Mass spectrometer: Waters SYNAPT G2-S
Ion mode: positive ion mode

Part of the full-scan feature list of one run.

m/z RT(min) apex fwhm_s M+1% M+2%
225.154 4.82 2.3e2 30 - -
133.056 4.82 2.0e2 13 - -
71.078 4.82 1.9e2 17 - -
347.315 4.82 1.6e2 15 - -
551.646 4.85 3.3e2 9 - -
368.429 4.85 2.6e2 29 - -
413.267 4.85 2.2e2 26 - -
453.214 4.85 2.0e2 26 - -
335.122 4.85 1.6e2 27 - -
522.606 4.91 3.0e2 48 - -
129.095 4.91 2.6e2 24 - -
332.981 4.91 2.3e2 17 - -
273.163 4.91 2.0e2 17 - -
543.577 4.91 1.9e2 44 - -
614.195 4.94 2.6e2 17 - -
282.049 4.94 2.5e2 18 - -
715.179 4.94 2.1e2 43 - -
564.368 4.94 2.0e2 35 - -
447.298 4.94 1.3e2 24 - -
260.613 4.97 3.6e2 15 - -
260.697 4.97 3.5e2 13 - -
854.201 4.97 3.1e2 26 - -
260.669 4.97 2.7e2 15 - -
260.335 4.97 2.6e2 20 - -
260.597 4.97 2.4e2 19 - -
213.235 4.97 2.3e2 11 - -
221.078 4.97 2.3e2 39 - -
539.176 4.97 2.0e2 21 - -
332.895 4.97 1.7e2 56 - -
242.268 4.97 1.6e2 15 - -
332.931 4.97 1.5e2 18 - -
183.094 5.00 3.3e2 18 - -
260.557 5.00 2.5e2 17 - -
472.457 5.00 2.4e2 18 - -
312.361 5.00 2.3e2 24 - -
985.308 5.00 2.3e2 52 - -
346.348 5.04 3.4e2 28 - -
225.156 5.04 3.4e2 24 - -
422.472 5.04 2.9e2 15 - -
243.284 5.04 2.4e2 15 - -
853.197 5.04 2.0e2 26 - -
502.504 5.04 1.9e2 37 - -
332.819 5.04 1.2e2 23 - -
332.953 5.07 3.3e2 9 - -
779.174 5.12 2.9e2 26 - -
82.990 5.12 2.3e2 20 - -
389.254 5.12 2.2e2 11 - -
225.201 5.12 1.4e2 11 - -
333.019 5.16 2.5e2 37 - -
364.321 5.16 2.3e2 24 - -
949.313 5.19 3.6e2 15 - -
194.110 5.19 3.4e2 17 - -
416.041 5.19 2.4e2 19 - -
432.285 5.19 1.9e2 24 - -
230.135 5.19 1.5e2 17 - -
332.560 5.19 1.5e2 26 - -
321.130 5.22 3.1e2 24 - -
158.158 5.22 2.2e2 13 - -
722.531 5.22 2.0e2 58 - -
363.374 5.22 1.9e2 16 - -
515.244 5.22 1.6e2 37 - -
199.185 5.25 1.4e2 18 - -
332.309 5.29 3.2e2 58 - -
1058.341 5.29 3.1e2 68 - -
772.254 5.29 3.0e2 20 - -
332.739 5.29 1.4e2 24 - -
731.159 5.34 3.0e2 24 - -
393.210 5.34 2.6e2 29 - -
242.268 5.34 2.5e2 18 - -
149.016 5.34 2.3e2 22 - -
197.123 5.34 1.5e2 22 - -
503.113 5.37 2.7e2 33 - -
288.215 5.37 1.9e2 13 - -
243.212 5.37 1.6e2 17 - -
608.399 5.37 1.5e2 26 - -
500.488 5.37 1.4e2 22 - -
389.397 5.41 3.5e2 39 - -
113.100 5.41 2.4e2 34 - -
520.339 5.41 2.2e2 34 - -
332.606 5.41 1.8e2 17 - -
332.378 5.44 3.0e2 52 - -
259.281 5.44 2.3e2 18 - -
517.255 5.44 2.3e2 37 - -
1023.344 5.44 2.1e2 29 - -
332.997 5.47 1.9e2 20 - -
571.619 5.47 1.8e2 24 - -
332.974 5.52 3.4e2 33 42 -
171.144 5.52 3.4e2 13 - -
225.153 5.52 2.4e2 18 - -
270.101 5.52 2.4e2 26 - -
403.414 5.52 2.2e2 33 - -
710.211 5.52 2.0e2 13 - -
309.040 5.59 2.9e2 20 - -
333.039 5.59 2.9e2 24 - -
213.234 5.59 2.7e2 61 - -
332.456 5.59 2.4e2 26 - -
125.100 5.59 1.9e2 24 - -
239.145 5.62 2.7e2 17 - -
215.252 5.62 1.8e2 24 - -
333.026 5.62 1.7e2 26 - -
